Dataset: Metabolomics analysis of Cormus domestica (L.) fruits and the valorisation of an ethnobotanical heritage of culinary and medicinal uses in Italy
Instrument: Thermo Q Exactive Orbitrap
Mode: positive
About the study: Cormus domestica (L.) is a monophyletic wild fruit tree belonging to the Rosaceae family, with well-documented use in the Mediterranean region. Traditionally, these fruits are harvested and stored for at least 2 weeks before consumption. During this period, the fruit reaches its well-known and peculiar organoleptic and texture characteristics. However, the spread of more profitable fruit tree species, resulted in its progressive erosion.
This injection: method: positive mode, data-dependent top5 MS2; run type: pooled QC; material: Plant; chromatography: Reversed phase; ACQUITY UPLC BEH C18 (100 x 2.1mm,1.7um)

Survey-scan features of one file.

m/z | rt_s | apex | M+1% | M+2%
214.1435 | 250 | 2.2e6 | - | -
143.0337 | 250 | 2.0e6 | - | -
312.1651 | 250 | 1.1e6 | - | -
81.0698 | 250 | 6.4e5 | - | -
307.0923 | 251 | 2.8e6 | - | -
262.2011 | 251 | 2.6e6 | - | -
290.1960 | 251 | 2.1e6 | - | -
295.1151 | 251 | 1.9e6 | - | -
329.0742 | 251 | 1.2e6 | - | -
153.0544 | 251 | 6.5e5 | - | -
290.1597 | 251 | 6.1e5 | - | -
395.0946 | 252 | 2.3e6 | - | -
262.1648 | 252 | 1.3e6 | - | -
385.2806 | 252 | 1.2e6 | - | -
367.1960 | 252 | 7.7e5 | - | -
390.1391 | 252 | 7.4e5 | - | -
185.1145 | 253 | 6.5e6 | 10 | -
188.1280 | 253 | 4.5e6 | - | -
216.1592 | 253 | 4.3e6 | - | -
125.0960 | 253 | 4.0e6 | - | -
271.1150 | 253 | 2.9e6 | 9 | -
109.1011 | 253 | 2.6e6 | - | -
225.1093 | 253 | 2.1e6 | - | -
309.1307 | 253 | 1.6e6 | - | -
339.2752 | 253 | 1.4e6 | - | -
269.0654 | 253 | 1.2e6 | - | -
181.0495 | 253 | 1.2e6 | - | -
281.0995 | 253 | 1.1e6 | - | -
127.1116 | 253 | 9.0e5 | - | -
209.0572 | 253 | 8.1e5 | - | -
304.1753 | 253 | 7.0e5 | - | -
289.0317 | 253 | 6.9e5 | - | -
353.0176 | 253 | 6.6e5 | - | -
145.1222 | 253 | 5.9e5 | - | -
183.0625 | 254 | 1.5e6 | - | -
273.1308 | 254 | 1.2e6 | - | -
213.1097 | 254 | 1.1e6 | - | -
189.1120 | 254 | 9.2e5 | - | -
177.0544 | 254 | 7.8e5 | - | -
271.1514 | 254 | 6.6e5 | - | -
159.1014 | 254 | 5.8e5 | - | -
293.0994 | 254 | 3.1e6 | - | -
218.1749 | 254 | 2.5e6 | - | -
288.1440 | 254 | 1.2e6 | - | -
313.0681 | 255 | 2.6e6 | - | -
139.0388 | 255 | 1.4e6 | - | -
397.1466 | 255 | 1.3e6 | - | -
187.1327 | 256 | 5.8e6 | 10 | -
313.1392 | 256 | 3.8e6 | - | -
169.1221 | 256 | 2.8e6 | - | -
205.1433 | 256 | 1.3e6 | - | -
207.0625 | 256 | 1.1e6 | - | -
149.1171 | 256 | 9.8e5 | - | -
144.9821 | 256 | 9.2e5 | - | -
318.0946 | 257 | 5.3e6 | - | -
317.1205 | 257 | 4.4e6 | - | -
278.1597 | 257 | 1.5e6 | - | -
306.1909 | 257 | 1.5e6 | - | -
312.1650 | 257 | 1.3e6 | - | -
371.1673 | 257 | 1.1e6 | - | -
299.1464 | 257 | 9.1e5 | - | -
133.0646 | 257 | 7.3e5 | - | -
123.0439 | 258 | 4.0e6 | - | -
360.1650 | 258 | 2.9e6 | - | -
163.0751 | 258 | 1.7e6 | - | -
165.0908 | 258 | 1.1e6 | - | -
253.1408 | 259 | 2.5e6 | - | -
239.1250 | 259 | 1.7e6 | - | -
153.0908 | 259 | 7.1e6 | 10 | -
473.1051 | 259 | 6.9e6 | 22 | -
171.1016 | 259 | 5.0e6 | - | -
125.0960 | 259 | 4.0e6 | - | -
271.0599 | 259 | 3.3e6 | - | -
216.1592 | 259 | 2.7e6 | - | -
188.1279 | 259 | 2.6e6 | - | -
235.0938 | 259 | 1.9e6 | - | -
451.1231 | 259 | 1.5e6 | - | -
155.0701 | 259 | 1.5e6 | - | -
243.0649 | 259 | 1.0e6 | - | -
230.1385 | 259 | 7.2e5 | - | -
225.1094 | 260 | 4.9e6 | - | -
127.0751 | 260 | 1.8e6 | - | -
185.1173 | 260 | 1.3e6 | - | -
403.1572 | 260 | 1.2e6 | - | -
219.0625 | 260 | 1.1e6 | - | -
237.0732 | 260 | 1.0e6 | - | -
265.1045 | 261 | 3.5e6 | 14 | -
199.0937 | 261 | 2.6e6 | - | -
309.1307 | 261 | 2.4e6 | 13 | -
277.1522 | 261 | 1.6e6 | - | -
377.1415 | 261 | 1.1e6 | - | -
331.1360 | 261 | 9.7e5 | - | -
260.1491 | 261 | 8.9e5 | - | -
271.1150 | 262 | 6.2e6 | - | -
349.1830 | 262 | 5.6e6 | - | -
187.1327 | 262 | 5.0e6 | 11 | -
344.2276 | 262 | 2.0e6 | - | -
185.0808 | 262 | 1.4e6 | - | -
351.1411 | 262 | 1.0e6 | - | -
169.0494 | 263 | 6.9e6 | 7 | -
331.1021 | 263 | 4.6e6 | - | -
281.1358 | 263 | 4.3e6 | - | -
290.1596 | 263 | 3.1e6 | 15 | -
353.0841 | 263 | 1.7e6 | - | -
318.1909 | 263 | 1.6e6 | - | -
363.1622 | 263 | 1.5e6 | - | -
273.1323 | 263 | 1.4e6 | - | -
327.2011 | 263 | 1.1e6 | - | -
379.0996 | 263 | 8.3e5 | - | -
248.1491 | 263 | 6.3e5 | - | -
358.2068 | 263 | 6.0e5 | - | -
253.1044 | 263 | 4.4e6 | 12 | -
239.0887 | 263 | 3.6e6 | 11 | -
436.2174 | 263 | 2.5e6 | - | -
137.0595 | 263 | 2.3e6 | - | -
165.0908 | 263 | 2.0e6 | - | -
377.0840 | 263 | 1.1e6 | - | -
276.1804 | 263 | 7.4e5 | - | -
183.1015 | 264 | 3.3e6 | - | -
163.0387 | 264 | 2.8e6 | 9 | -
234.1333 | 264 | 1.3e6 | - | -
127.1116 | 265 | 2.5e6 | - | -
145.1221 | 265 | 2.5e6 | - | -
290.1960 | 265 | 2.4e6 | - | -
262.1647 | 265 | 2.0e6 | - | -
245.1381 | 265 | 1.9e6 | - | -
129.0908 | 265 | 1.4e6 | - | -
470.3697 | 265 | 1.1e6 | - | -
337.0915 | 266 | 2.4e6 | - | -
195.0987 | 266 | 1.5e6 | - | -
359.0734 | 266 | 1.4e6 | - | -
199.0940 | 266 | 1.2e6 | - | -
143.0337 | 267 | 1.7e6 | - | -
158.0962 | 267 | 1.1e6 | - | -
355.1020 | 267 | 1.1e6 | - | -
229.1044 | 267 | 9.2e5 | - | -
271.1516 | 267 | 6.1e5 | - | -
147.0438 | 267 | 2.1e6 | - | -
239.1250 | 267 | 1.5e6 | - | -
245.1857 | 267 | 1.3e6 | - | -
143.1065 | 267 | 1.1e6 | - | -
339.1072 | 267 | 9.9e5 | - | -
361.0890 | 267 | 6.7e5 | - | -
205.0833 | 268 | 3.8e6 | - | -
373.1829 | 268 | 2.8e6 | - | -
297.1307 | 268 | 2.5e6 | 15 | -
115.0388 | 268 | 2.5e6 | - | -
127.0751 | 268 | 1.3e6 | - | -
293.1470 | 268 | 1.3e6 | - | -
487.1119 | 268 | 1.0e6 | - | -
228.1592 | 268 | 9.4e5 | - | -
325.1731 | 268 | 7.2e5 | - | -
346.1494 | 269 | 3.4e6 | - | -
225.1093 | 269 | 2.3e6 | - | -
165.0910 | 269 | 1.8e6 | - | -
387.1622 | 269 | 7.0e5 | - | -
211.0938 | 270 | 6.6e6 | 9 | -
341.1569 | 270 | 1.8e6 | 17 | -
155.1065 | 270 | 1.8e6 | - | -
293.1362 | 270 | 1.1e6 | - | -
403.1572 | 270 | 1.1e6 | - | -
213.1098 | 270 | 1.1e6 | - | -
281.0994 | 271 | 2.6e6 | - | -
435.1834 | 271 | 1.6e6 | - | -
281.1358 | 271 | 1.2e6 | - | -
128.1068 | 271 | 6.0e5 | - | -
389.1779 | 272 | 5.8e6 | 17 | -
183.0625 | 272 | 1.9e6 | - | -
264.1956 | 272 | 3.8e6 | - | -
291.1201 | 272 | 1.9e6 | - | -
123.0438 | 272 | 1.3e6 | - | -
367.1360 | 272 | 1.2e6 | - | -
367.1960 | 272 | 5.8e5 | - | -
207.0990 | 273 | 6.4e6 | 10 | -
193.0495 | 273 | 3.0e6 | - | -
337.0916 | 273 | 2.1e6 | - | -
233.0419 | 273 | 1.8e6 | - | -
139.1116 | 273 | 1.6e6 | - | -
163.0388 | 273 | 1.5e6 | - | -
359.0735 | 273 | 1.2e6 | - | -
228.0864 | 273 | 1.1e6 | - | -
287.0890 | 273 | 1.0e6 | - | -
299.1099 | 273 | 8.0e5 | - | -
145.1221 | 273 | 6.0e5 | - | -
521.2202 | 274 | 2.4e6 | - | -
294.1910 | 274 | 1.8e6 | - | -
127.1116 | 274 | 1.4e6 | - | -
197.1174 | 274 | 9.7e5 | - | -
189.1120 | 274 | 8.3e5 | - | -
197.0779 | 274 | 8.2e5 | - | -
153.1272 | 275 | 5.5e6 | - | -
261.1121 | 275 | 5.2e6 | - | -
306.1910 | 275 | 3.1e6 | 15 | -
278.1597 | 275 | 3.0e6 | 11 | -
362.2411 | 275 | 2.9e6 | - | -
319.1151 | 275 | 2.6e6 | - | -
340.2593 | 275 | 1.2e6 | - | -
299.0890 | 275 | 1.1e6 | - | -
314.1593 | 275 | 9.9e5 | - | -
243.1226 | 275 | 9.0e5 | - | -
219.1015 | 275 | 6.0e5 | - | -
127.0751 | 276 | 1.5e6 | - | -
185.1173 | 276 | 1.8e6 | - | -
385.1466 | 276 | 1.6e6 | - | -
201.1121 | 276 | 9.6e5 | - | -
230.1748 | 276 | 7.0e5 | - | -
258.1335 | 276 | 6.7e5 | - | -
202.1436 | 276 | 6.6e5 | - | -
257.1720 | 276 | 5.9e5 | - | -
146.1538 | 277 | 5.7e6 | - | -
279.1210 | 277 | 2.1e6 | - | -
277.1045 | 277 | 1.5e6 | - | -
345.1518 | 277 | 1.3e6 | - | -
371.1672 | 277 | 9.8e5 | - | -
128.1432 | 277 | 8.8e5 | - | -
265.1411 | 277 | 6.3e5 | - | -
123.1167 | 278 | 6.8e6 | 9 | -
295.1151 | 278 | 5.9e6 | - | -
290.1597 | 278 | 1.6e6 | - | -
318.1909 | 278 | 8.8e5 | - | -
329.1569 | 279 | 6.8e6 | 15 | -
375.1259 | 279 | 4.4e6 | 14 | -
169.1221 | 279 | 4.3e6 | 10 | -
159.1014 | 279 | 4.2e6 | - | -
151.1116 | 279 | 2.7e6 | 10 | -
177.1119 | 279 | 2.6e6 | - | -
225.1483 | 279 | 2.2e6 | - | -
370.1705 | 279 | 2.1e6 | - | -
135.1166 | 279 | 1.7e6 | - | -
149.0959 | 279 | 1.6e6 | - | -
250.2011 | 279 | 1.6e6 | - | -
163.1115 | 279 | 1.3e6 | - | -
335.1334 | 279 | 1.2e6 | - | -
161.1323 | 279 | 1.1e6 | - | -
411.1992 | 279 | 1.1e6 | - | -
95.0854 | 279 | 7.6e5 | - | -
119.0854 | 279 | 7.6e5 | - | -
157.1222 | 279 | 7.6e5 | - | -
352.2327 | 279 | 7.3e5 | - | -
289.0958 | 279 | 5.8e5 | - | -
247.0938 | 279 | 5.8e5 | - | -
324.2015 | 279 | 5.7e5 | - | -
387.2010 | 280 | 4.8e6 | 23 | -
469.1677 | 280 | 2.6e6 | 25 | -
183.0654 | 280 | 2.3e6 | - | -
541.2252 | 280 | 1.7e6 | - | -
169.0495 | 280 | 9.9e5 | - | -
393.2092 | 280 | 5.9e6 | - | -
294.1910 | 280 | 3.7e6 | 14 | -
255.1200 | 280 | 3.0e6 | - | -
306.1909 | 280 | 2.8e6 | - | -
388.2538 | 280 | 2.6e6 | - | -
278.1597 | 280 | 2.6e6 | - | -
101.0596 | 280 | 1.9e6 | - | -
407.1885 | 280 | 1.7e6 | - | -
287.0889 | 280 | 1.4e6 | - | -
464.2123 | 280 | 1.3e6 | - | -
371.2273 | 280 | 1.3e6 | - | -
402.2330 | 280 | 8.7e5 | - | -
416.2121 | 280 | 8.5e5 | - | -
266.1597 | 280 | 6.2e5 | - | -
415.1935 | 280 | 6.2e5 | - | -
378.2360 | 281 | 2.1e6 | 21 | -
421.1677 | 281 | 1.3e6 | - | -
377.0840 | 282 | 5.1e6 | 17 | -
251.0888 | 282 | 5.0e6 | - | -
245.1858 | 282 | 3.2e6 | - | -
355.1020 | 282 | 2.2e6 | - | -
410.2622 | 282 | 1.7e6 | - | -
209.1534 | 282 | 1.6e6 | - | -
356.2541 | 282 | 1.3e6 | - | -
274.1647 | 282 | 1.2e6 | - | -
246.1333 | 282 | 9.2e5 | - | -
249.1095 | 283 | 6.4e6 | 12 | -
153.1272 | 283 | 4.4e6 | - | -
272.1854 | 283 | 1.5e6 | - | -
244.1541 | 283 | 1.4e6 | - | -
471.1833 | 284 | 6.2e6 | 20 | -
277.1045 | 284 | 3.9e6 | - | -
287.1487 | 284 | 2.1e6 | - | -
221.1145 | 284 | 1.8e6 | - | -
272.1490 | 284 | 1.4e6 | - | -
300.1802 | 284 | 1.1e6 | - | -
213.1092 | 285 | 2.5e6 | - | -
263.0888 | 285 | 1.1e6 | - | -
136.9894 | 285 | 2.0e6 | - | -
411.1986 | 285 | 1.5e6 | - | -
295.1514 | 285 | 1.2e6 | - | -
389.2166 | 285 | 1.1e6 | - | -
194.1176 | 285 | 6.0e5 | - | -
173.1535 | 286 | 4.6e6 | - | -
353.1568 | 286 | 3.5e6 | 15 | -
373.1830 | 286 | 3.4e6 | 16 | -
191.1640 | 286 | 3.2e6 | - | -
183.0915 | 286 | 3.0e6 | - | -
237.1094 | 286 | 2.0e6 | - | -
183.0988 | 286 | 1.7e6 | - | -
227.0886 | 286 | 1.5e6 | - | -
155.1428 | 286 | 1.4e6 | - | -
137.1323 | 286 | 8.9e5 | - | -
229.1044 | 287 | 1.4e6 | - | -
469.1314 | 287 | 9.5e5 | - | -
211.0573 | 287 | 6.3e5 | - | -
235.0938 | 288 | 2.2e6 | - | -
259.0706 | 288 | 1.8e6 | - | -
281.1358 | 288 | 9.6e5 | - | -
265.1044 | 289 | 3.3e6 | 14 | -
181.0830 | 289 | 2.6e6 | - | -
288.1803 | 289 | 9.8e5 | - | -
232.1541 | 289 | 9.6e5 | - | -
260.1491 | 289 | 8.0e5 | - | -
269.1357 | 289 | 5.3e6 | 11 | -
191.0676 | 289 | 5.1e6 | - | -
306.1909 | 289 | 2.8e6 | - | -
109.0647 | 289 | 2.5e6 | - | -
278.1596 | 289 | 2.3e6 | - | -
204.1228 | 289 | 1.1e6 | - | -
299.0889 | 289 | 9.9e5 | - | -
505.2252 | 289 | 9.4e5 | - | -
475.1783 | 289 | 7.2e5 | - | -
277.1044 | 290 | 3.4e6 | - | -
345.1153 | 290 | 2.0e6 | - | -
293.1357 | 290 | 1.3e6 | 16 | -
272.1489 | 290 | 9.3e5 | - | -
300.1801 | 290 | 9.3e5 | - | -
291.1200 | 290 | 8.3e5 | - | -
231.0491 | 290 | 8.3e5 | - | -
143.0337 | 291 | 1.8e6 | - | -
183.0623 | 291 | 7.8e5 | - | -
207.0989 | 292 | 6.5e6 | 11 | -
227.0887 | 292 | 4.1e6 | - | -
125.0960 | 292 | 2.2e6 | - | -
230.1749 | 292 | 1.6e6 | - | -
205.1069 | 292 | 8.7e5 | - | -
417.2093 | 292 | 8.4e5 | - | -
173.0809 | 292 | 7.3e5 | - | -
139.0752 | 293 | 4.5e6 | 9 | -
274.2011 | 293 | 3.1e6 | - | -
111.0803 | 293 | 3.0e6 | - | -
167.1065 | 293 | 2.9e6 | 13 | -
279.1202 | 293 | 2.7e6 | - | -
246.1698 | 293 | 2.1e6 | - | -
244.1542 | 293 | 2.0e6 | - | -
297.1307 | 293 | 1.9e6 | - | -
153.1272 | 293 | 1.6e6 | - | -
135.1167 | 293 | 1.3e6 | - | -
229.1433 | 293 | 1.1e6 | - | -
167.0704 | 293 | 1.0e6 | - | -
147.1167 | 293 | 9.8e5 | - | -
409.1103 | 293 | 8.4e5 | - | -
193.1224 | 293 | 7.4e5 | - | -
199.0964 | 293 | 7.2e5 | - | -
223.0938 | 294 | 3.6e6 | - | -
285.1307 | 294 | 3.2e6 | 11 | -
373.1830 | 294 | 2.5e6 | - | -
305.0654 | 294 | 1.4e6 | - | -
229.0858 | 294 | 9.2e5 | - | -
201.1122 | 294 | 7.1e5 | - | -
249.1095 | 294 | 4.4e6 | - | -
239.0888 | 294 | 3.7e6 | 9 | -
116.1069 | 294 | 1.3e6 | - | -
217.1070 | 294 | 1.3e6 | - | -
297.1672 | 294 | 9.5e5 | - | -
411.1986 | 294 | 8.0e5 | - | -
253.1408 | 295 | 3.3e6 | - | -
211.0936 | 295 | 2.3e6 | - | -
253.1044 | 295 | 2.0e6 | 11 | -
199.1303 | 295 | 5.9e5 | - | -
251.0888 | 296 | 6.4e6 | 12 | -
437.2354 | 296 | 4.9e6 | - | -
432.2801 | 296 | 2.6e6 | - | -
246.1334 | 296 | 2.3e6 | - | -
229.1070 | 296 | 2.0e6 | - | -
209.1534 | 296 | 7.2e5 | - | -
235.0938 | 296 | 7.1e5 | - | -
263.1252 | 296 | 6.8e5 | - | -
491.2096 | 297 | 3.2e6 | - | -
311.1939 | 297 | 1.7e6 | - | -
469.2278 | 297 | 1.4e6 | - | -
465.1940 | 297 | 1.3e6 | - | -
451.2148 | 297 | 1.2e6 | - | -
127.1116 | 297 | 1.1e6 | - | -
460.2385 | 297 | 9.3e5 | - | -
114.0912 | 298 | 5.0e6 | - | -
260.2331 | 298 | 1.3e6 | - | -
257.1720 | 298 | 1.2e6 | - | -
411.1624 | 298 | 1.1e6 | - | -
169.0498 | 298 | 5.8e5 | - | -
235.1902 | 298 | 5.5e5 | - | -
125.0388 | 298 | 3.3e6 | - | -
143.0337 | 298 | 1.9e6 | - | -
353.1569 | 298 | 1.4e6 | - | -
274.2011 | 298 | 1.1e6 | - | -
165.0910 | 298 | 9.2e5 | - | -
188.1280 | 299 | 4.0e6 | - | -
294.1910 | 299 | 4.0e6 | 15 | -
277.1045 | 299 | 2.4e6 | - | -
255.1215 | 299 | 1.9e6 | - | -
142.1225 | 299 | 1.5e6 | - | -
287.0890 | 299 | 1.2e6 | - | -
